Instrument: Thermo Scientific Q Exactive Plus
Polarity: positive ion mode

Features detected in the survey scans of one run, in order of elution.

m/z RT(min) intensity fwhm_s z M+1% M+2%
181.122 12.32 1.6e6 3 - - -
244.263 12.32 1.5e6 4 - - -
383.330 12.32 1.4e6 5 - - -
195.137 12.32 1.4e6 3 - - -
201.163 12.32 1.2e6 2 - - -
302.268 12.32 1.2e6 3 - - -
135.116 12.32 1.2e6 2 - - -
221.153 12.32 1.1e6 3 - - -
95.085 12.32 1.1e6 2 - - -
119.085 12.32 1.0e6 3 - - -
332.315 12.32 1.0e6 3 - - -
161.132 12.32 1.0e6 4 - - -
118.065 12.32 9.9e5 3 - - -
107.085 12.32 9.9e5 3 - - -
81.070 12.32 9.6e5 2 - - -
89.318 12.32 9.2e5 2 - - -
304.284 12.32 9.1e5 4 - - -
121.101 12.32 8.9e5 2 - - -
247.168 12.32 8.7e5 3 - - -
93.070 12.32 8.7e5 3 - - -
109.101 12.32 8.5e5 5 - - -
759.066 12.32 7.6e5 3 3 142 -
745.059 12.32 7.2e5 4 - - -
169.122 12.32 7.0e5 3 - - -
275.200 12.32 6.9e5 4 - - -
258.279 12.32 6.6e5 5 - - -
744.391 12.32 5.8e5 4 - - -
235.169 12.32 4.4e5 3 - - -
399.324 12.33 3.3e6 3 - - -
417.335 12.33 3.1e6 3 - - -
470.382 12.33 2.3e6 5 1 36 -
529.270 12.33 1.6e6 7 1 36 40
568.143 12.33 1.4e6 3 - - -
193.049 12.33 1.0e6 3 - - -
715.041 12.33 9.0e5 3 3 133 -
729.715 12.33 9.0e5 4 3 91 -
381.313 12.33 8.9e5 2 - - -
700.365 12.33 8.6e5 4 3 140 -
415.320 12.33 8.0e5 3 - - -
435.345 12.33 7.9e5 4 - - -
646.471 12.33 6.6e5 5 - - -
764.061 12.33 6.5e5 3 - - -
602.445 12.33 6.2e5 5 - - -
453.356 12.33 6.1e5 4 - - -
279.231 12.33 4.3e5 6 - - -
671.350 12.35 1.1e6 4 - - -
656.340 12.35 1.1e6 3 3 82 -
685.690 12.35 1.1e6 3 3 122 -
572.399 12.35 8.8e5 7 1 29 -
247.129 12.35 6.1e5 6 - - -
690.498 12.35 4.3e5 5 - - -
541.393 12.36 1.5e6 6 1 25 -
534.344 12.36 1.2e6 3 - - -
887.441 12.36 1.1e6 4 2 86 -
453.305 12.36 1.0e6 6 1 29 -
909.454 12.36 9.6e5 3 1 54 -
642.000 12.36 8.0e5 2 - - -
931.968 12.36 7.7e5 3 2 62 -
626.990 12.36 7.2e5 4 3 81 -
705.026 12.36 5.2e5 4 - - -
690.685 12.36 4.6e5 3 - - -
470.331 12.37 4.3e6 7 1 26 -
799.388 12.37 1.8e6 4 2 75 -
821.401 12.37 1.6e6 3 2 75 -
843.415 12.37 1.2e6 3 2 98 -
865.427 12.37 1.1e6 3 2 101 -
374.304 12.37 8.8e5 2 - - -
582.963 12.37 7.3e5 2 - - -
597.639 12.37 6.8e5 2 3 82 -
214.252 12.37 6.6e5 6 - - -
464.331 12.37 6.2e5 5 2 51 -
612.648 12.37 6.2e5 2 - - -
442.318 12.37 5.9e5 5 - - -
894.932 12.37 5.5e5 2 - - -
530.370 12.37 5.4e5 4 - - -
420.305 12.37 5.2e5 3 - - -
563.375 12.37 4.9e5 6 - - -
616.974 12.37 4.6e5 3 - - -
734.523 12.37 4.6e5 4 - - -
595.143 12.39 3.8e6 3 1 34 -
615.314 12.39 3.1e6 6 1 33 -
612.169 12.39 2.8e6 3 - - -
303.169 12.39 2.2e6 4 - - -
591.316 12.39 2.1e6 4 1 42 -
755.363 12.39 2.0e6 3 2 77 -
324.129 12.39 1.7e6 4 2 39 -
777.375 12.39 1.6e6 3 2 88 -
577.133 12.39 1.2e6 2 - - -
149.023 12.39 1.1e6 13 - - -
468.247 12.39 1.0e6 4 1 31 -
180.101 12.39 9.3e5 4 - - -
291.170 12.39 8.7e5 4 - - -
828.391 12.39 6.0e5 4 - - -
486.344 12.39 5.5e5 6 2 37 -
508.357 12.39 5.3e5 5 2 62 -
333.135 12.39 4.9e5 3 - - -
872.918 12.39 4.8e5 3 - - -
416.278 12.39 4.5e5 3 - - -
850.404 12.39 4.5e5 3 - - -
177.054 12.39 4.5e5 4 - - -
724.836 12.39 4.4e5 3 - - -
733.349 12.40 2.4e6 4 2 68 -
711.336 12.40 2.4e6 3 2 83 -
689.324 12.40 2.1e6 4 2 82 -
344.642 12.40 1.1e6 4 2 43 -
762.353 12.40 8.6e5 4 2 74 -
784.365 12.40 8.3e5 3 2 77 -
382.243 12.40 7.9e5 6 - - -
806.378 12.40 7.7e5 3 - - -
658.798 12.40 6.7e5 3 - - -
680.811 12.40 5.5e5 2 - - -
667.310 12.41 2.5e6 3 2 70 -
645.297 12.41 2.0e6 3 2 83 -
623.284 12.41 1.6e6 4 2 62 -
718.326 12.41 9.1e5 3 2 64 -
740.339 12.41 7.8e5 3 2 84 -
264.131 12.43 2.6e6 3 2 30 -
656.195 12.43 1.5e6 3 - - -
639.169 12.43 1.1e6 3 - - -
486.229 12.43 1.0e6 2 - - -
621.159 12.43 8.5e5 2 - - -
696.313 12.43 8.0e5 4 2 55 -
744.248 12.43 7.4e5 3 - - -
674.300 12.43 7.1e5 3 2 72 -
1052.431 12.43 6.6e5 3 - - -
661.151 12.43 6.4e5 2 - - -
1096.457 12.43 6.1e5 3 - - -
652.287 12.43 6.0e5 4 2 76 -
498.326 12.43 5.9e5 5 - - -
700.221 12.43 5.2e5 3 - - -
492.367 12.44 1.8e6 2 1 35 -
876.326 12.44 1.4e6 3 1 44 -
920.352 12.44 1.3e6 3 1 48 -
832.300 12.44 1.2e6 3 1 52 -
788.274 12.44 1.0e6 4 1 47 -
964.378 12.44 9.1e5 3 1 65 -
1008.405 12.44 9.1e5 4 1 52 -
601.271 12.44 8.6e5 4 2 68 -
557.245 12.44 8.4e5 2 - - -
579.258 12.44 7.3e5 3 - - -
410.237 12.44 6.8e5 5 - - -
630.274 12.44 5.5e5 3 2 57 -
527.255 12.44 4.7e5 3 - - -
522.377 12.44 4.4e5 2 - - -
534.344 12.45 7.4e5 4 1 26 -
199.169 12.47 1.5e6 3 - - -
286.274 12.47 1.2e6 3 - - -
181.158 12.47 1.0e6 3 - - -
272.294 12.47 7.1e5 3 - - -
343.263 12.48 1.8e6 3 - - -
272.258 12.48 6.4e5 3 - - -
135.080 12.48 5.2e5 4 - - -
453.356 12.48 5.1e5 4 - - -
373.273 12.49 3.8e6 4 - - -
310.273 12.49 3.7e6 3 1 21 -
437.192 12.49 1.3e6 3 1 26 -
341.258 12.49 5.4e5 3 - - -
556.361 12.50 5.4e5 3 - - -
315.252 12.50 5.3e5 3 - - -
330.245 12.50 4.3e5 4 - - -
288.289 12.52 4.2e6 7 1 17 -
89.506 12.52 3.3e6 21 - - -
484.347 12.52 2.6e6 5 1 25 -
370.294 12.52 2.3e6 3 1 23 -
298.273 12.52 1.9e6 3 1 16 -
286.143 12.52 1.2e6 2 - - -
115.964 12.52 9.6e5 20 - - -
486.229 12.52 8.6e5 3 - - -
467.320 12.52 7.2e5 4 - - -
396.258 12.53 2.2e6 5 1 22 -
159.969 12.53 1.0e6 13 - - -
415.352 12.53 8.5e5 3 - - -
131.974 12.53 7.6e5 40 - - -
286.310 12.54 2.5e6 4 1 21 -
327.007 12.54 2.0e6 5 - - -
329.004 12.54 1.9e6 5 1 11 37
556.404 12.54 1.3e6 7 1 28 -
200.995 12.54 7.6e5 13 - - -
265.216 12.56 3.5e6 3 1 15 -
346.331 12.56 2.5e6 3 1 21 -
247.205 12.56 8.7e5 3 - - -
305.208 12.56 8.4e5 3 - - -
283.226 12.56 6.1e5 3 - - -
484.362 12.57 2.4e6 3 1 30 -
431.314 12.57 2.3e6 3 - - -
413.304 12.57 5.9e5 2 - - -
255.195 12.57 5.2e5 4 - - -
339.267 12.58 1.8e6 2 - - -
488.245 12.58 1.7e6 5 - - -
393.308 12.58 1.4e6 2 - - -
468.315 12.58 8.8e5 5 - - -
258.279 12.58 5.5e5 4 - - -
390.357 12.58 5.5e5 3 - - -
401.340 12.58 5.3e5 3 - - -
155.993 12.58 4.6e5 25 - - -
409.341 12.60 1.4e6 3 - - -
440.336 12.60 1.2e6 3 - - -
268.263 12.60 1.1e6 3 - - -
766.568 12.60 5.9e5 2 - - -
255.126 12.61 3.9e6 4 2 32 -
486.229 12.61 3.1e6 4 1 25 -
613.381 12.61 3.0e6 2 2 67 -
234.613 12.61 1.8e6 3 2 30 -
376.259 12.61 1.5e6 3 1 14 -
337.252 12.61 1.5e6 3 - - -
265.132 12.61 1.5e6 4 2 30 -
243.618 12.61 1.5e6 2 2 26 -
413.265 12.61 1.2e6 3 - - -
450.320 12.61 8.7e5 2 - - -
527.255 12.61 8.6e5 4 - - -
614.884 12.61 7.9e5 2 - - -
559.391 12.61 7.8e5 4 2 44 -
529.255 12.61 7.7e5 4 1 32 -
273.137 12.61 7.6e5 2 - - -
316.284 12.61 7.5e5 3 - - -
252.624 12.61 6.8e5 3 - - -
581.404 12.61 5.4e5 4 2 56 -
603.417 12.61 5.1e5 5 2 58 -
256.126 12.61 4.8e5 4 - - -
445.202 12.61 4.7e5 5 - - -
360.310 12.62 2.8e6 2 1 22 -
417.335 12.62 1.1e6 4 1 32 -
537.378 12.62 6.3e5 4 2 54 -
225.608 12.62 6.3e5 4 - - -
399.325 12.62 5.1e5 4 - - -
396.310 12.63 1.7e6 3 - - -
437.348 12.63 1.4e6 2 - - -
515.365 12.63 6.6e5 5 2 68 -
808.740 12.63 4.4e5 5 - - -
376.305 12.65 4.1e6 3 - - -
449.326 12.65 7.8e5 5 2 39 -
471.339 12.65 7.5e5 5 2 37 -
493.352 12.65 7.1e5 4 2 56 -
387.192 12.65 6.6e5 2 - - -
427.312 12.65 5.8e5 4 2 45 -
115.964 12.66 1.0e6 20 - - -
704.513 12.66 5.1e5 5 - - -
748.539 12.66 4.4e5 5 - - -
490.169 12.67 1.7e6 2 - - -
473.143 12.67 1.3e6 3 - - -
200.995 12.67 8.1e5 6 - - -
272.294 12.67 7.3e5 8 - - -
90.507 12.67 6.7e5 68 - - -
111.521 12.67 6.2e5 23 - - -
111.968 12.69 8.5e5 44 - - -
112.966 12.69 4.3e5 37 - - -
451.099 12.70 7.5e5 3 - - -
660.487 12.70 6.3e5 5 - - -
255.582 12.71 4.4e6 2 2 25 -
714.491 12.71 2.6e6 3 1 43 -
429.117 12.71 2.5e6 3 - - -
244.074 12.71 2.3e6 2 - - -
599.435 12.71 1.9e6 6 1 27 -
92.037 12.71 1.8e6 115 - - -
446.143 12.71 1.6e6 3 - - -
515.135 12.71 1.5e6 4 - - -
726.492 12.71 1.2e6 3 1 58 -
630.440 12.71 1.0e6 7 1 29 -
482.330 12.71 9.3e5 5 1 35 -
283.048 12.71 8.8e5 3 - - -
256.582 12.71 8.3e5 4 2 29 -
446.252 12.71 7.8e5 5 - - -
264.587 12.71 7.7e5 4 - - -
335.057 12.71 7.5e5 4 - - -
621.417 12.71 7.0e5 6 1 29 -
276.095 12.71 5.9e5 4 - - -
236.069 12.71 5.5e5 4 - - -
634.377 12.71 4.9e5 4 - - -
676.661 12.71 4.9e5 2 - - -
397.200 12.73 2.7e6 3 1 20 -
460.268 12.73 2.4e6 6 1 29 -
584.287 12.73 2.2e6 2 2 80 -
165.075 12.73 2.0e6 3 - - -
120.089 12.73 1.9e6 3 - - -
295.117 12.73 1.9e6 3 - - -
94.048 12.73 1.8e6 3 - - -
458.252 12.73 1.6e6 3 - - -
84.081 12.73 1.5e6 122 - - -
385.341 12.73 8.5e5 4 - - -
542.352 12.73 7.5e5 5 - - -
94.046 12.73 7.5e5 4 - - -
120.025 12.73 5.7e5 63 - - -
256.226 12.73 5.7e5 6 - - -
94.598 12.73 5.2e5 4 - - -
91.054 12.74 3.9e6 4 - - -
185.153 12.74 3.9e6 2 - - -
519.302 12.74 3.9e6 2 - - -
123.116 12.74 3.6e6 3 - - -
372.309 12.74 3.6e6 5 - - -
118.065 12.74 2.8e6 3 - - -
175.148 12.74 2.7e6 3 - - -
163.148 12.74 2.3e6 2 - - -
189.163 12.74 2.2e6 2 - - -
153.127 12.74 2.1e6 4 - - -
93.069 12.74 2.0e6 3 - - -
225.221 12.74 1.7e6 2 - - -
211.110 12.74 1.7e6 4 2 23 -
137.132 12.74 1.6e6 2 - - -
511.346 12.74 1.6e6 6 1 29 -
119.083 12.74 1.5e6 4 - - -
237.220 12.74 1.5e6 2 - - -
161.132 12.74 1.4e6 2 - - -
105.069 12.74 1.4e6 3 - - -
753.363 12.74 1.4e6 3 1 56 -
213.184 12.74 1.4e6 2 - - -
191.179 12.74 1.3e6 2 - - -
97.101 12.74 1.1e6 2 - - -
181.592 12.74 1.1e6 3 - - -
205.194 12.74 1.1e6 2 - - -
171.137 12.74 1.1e6 5 - - -
167.143 12.74 1.1e6 2 - - -
191.597 12.74 1.0e6 3 - - -
453.166 12.74 1.0e6 5 1 23 -
177.163 12.74 1.0e6 4 - - -
279.231 12.74 1.0e6 8 - - -
83.085 12.74 9.9e5 5 - - -
219.210 12.74 9.3e5 2 - - -
212.111 12.74 9.0e5 4 - - -
147.116 12.74 8.8e5 2 - - -
139.111 12.74 8.2e5 4 - - -
895.911 12.74 8.0e5 4 - - -
151.148 12.74 6.8e5 2 - - -
307.223 12.74 6.7e5 3 - - -
227.200 12.74 6.3e5 5 - - -
133.101 12.74 6.2e5 3 - - -
189.599 12.74 5.7e5 3 - - -
87.044 12.74 5.5e5 3 - - -
917.422 12.74 5.1e5 3 2 76 -
873.395 12.74 5.0e5 5 2 113 -
111.116 12.74 4.8e5 3 - - -
895.408 12.74 4.5e5 5 - - -
533.328 12.74 4.5e5 6 - - -
99.080 12.74 4.4e5 5 - - -
385.166 12.75 2.1e6 5 1 26 21
339.161 12.75 1.9e6 4 1 22 -
332.315 12.75 9.4e5 5 - - -
556.368 12.75 7.8e5 8 - - -
670.402 12.75 7.2e5 4 - - -
155.974 12.75 6.5e5 3 - - -
522.354 12.75 6.3e5 5 - - -
456.316 12.75 6.0e5 4 - - -
101.059 12.75 5.4e5 11 - - -
183.080 12.75 5.1e5 3 - - -
851.885 12.75 4.8e5 5 - - -
440.284 12.76 1.8e6 6 1 21 -
468.279 12.76 1.2e6 4 1 25 -
829.369 12.76 7.8e5 5 - - -
422.325 12.76 6.8e5 2 - - -
807.357 12.76 6.0e5 5 2 88 -
478.328 12.76 4.7e5 7 2 49 -
485.090 12.76 4.4e5 5 - - -
97.514 12.78 1.9e6 43 1 10 -
417.335 12.78 1.4e6 3 - - -
156.990 12.78 7.2e5 65 - - -
152.994 12.78 6.4e5 39 - - -
763.331 12.78 5.0e5 7 2 109 -
785.343 12.78 4.6e5 7 2 112 -
99.512 12.79 3.1e6 39 - - -
100.510 12.79 1.3e6 40 - - -
315.252 12.79 1.0e6 3 - - -
107.517 12.79 6.1e5 44 - - -
295.226 12.79 5.8e5 25 - - -
466.351 12.79 5.5e5 4 - - -
741.318 12.79 5.4e5 6 2 61 -
431.314 12.79 4.6e5 5 - - -
297.242 12.80 2.1e6 4 1 20 -
716.507 12.80 1.7e6 3 - - -
409.341 12.80 1.6e6 3 - - -
286.310 12.80 1.1e6 4 - - -
284.294 12.80 5.3e5 3 - - -
719.305 12.80 5.0e5 5 2 61 -
390.266 12.80 4.7e5 3 - - -
330.299 12.81 2.4e6 3 1 23 -
163.990 12.81 1.3e6 35 - - -
98.013 12.81 9.9e5 15 - - -
110.521 12.83 2.4e6 30 - - -
99.013 12.83 2.0e6 38 - - -
159.969 12.83 9.0e5 32 - - -
108.517 12.83 8.8e5 14 - - -
223.988 12.83 7.8e5 40 - - -
373.273 12.84 3.2e6 4 1 28 -
411.357 12.84 9.7e5 3 - - -
442.351 12.84 7.8e5 3 1 21 -
314.304 12.84 7.0e5 4 - - -
329.214 12.84 4.8e5 3 - - -
403.279 12.84 4.5e5 5 - - -
846.440 12.85 1.5e6 3 - - -
851.395 12.85 1.5e6 3 1 62 -
355.262 12.85 1.1e6 4 1 27 -
165.091 12.85 6.6e5 3 - - -
525.362 12.85 5.7e5 5 - - -
588.412 12.85 5.5e5 4 2 52 -
610.425 12.85 4.5e5 4 2 70 -
299.148 12.85 4.4e5 3 - - -
429.372 12.85 4.3e5 3 - - -
398.325 12.87 3.6e6 4 1 23 -
542.388 12.87 3.0e6 5 1 28 26
614.446 12.87 1.3e6 7 1 30 -
566.399 12.87 5.4e5 5 2 90 -
330.263 12.87 4.7e5 9 - - -
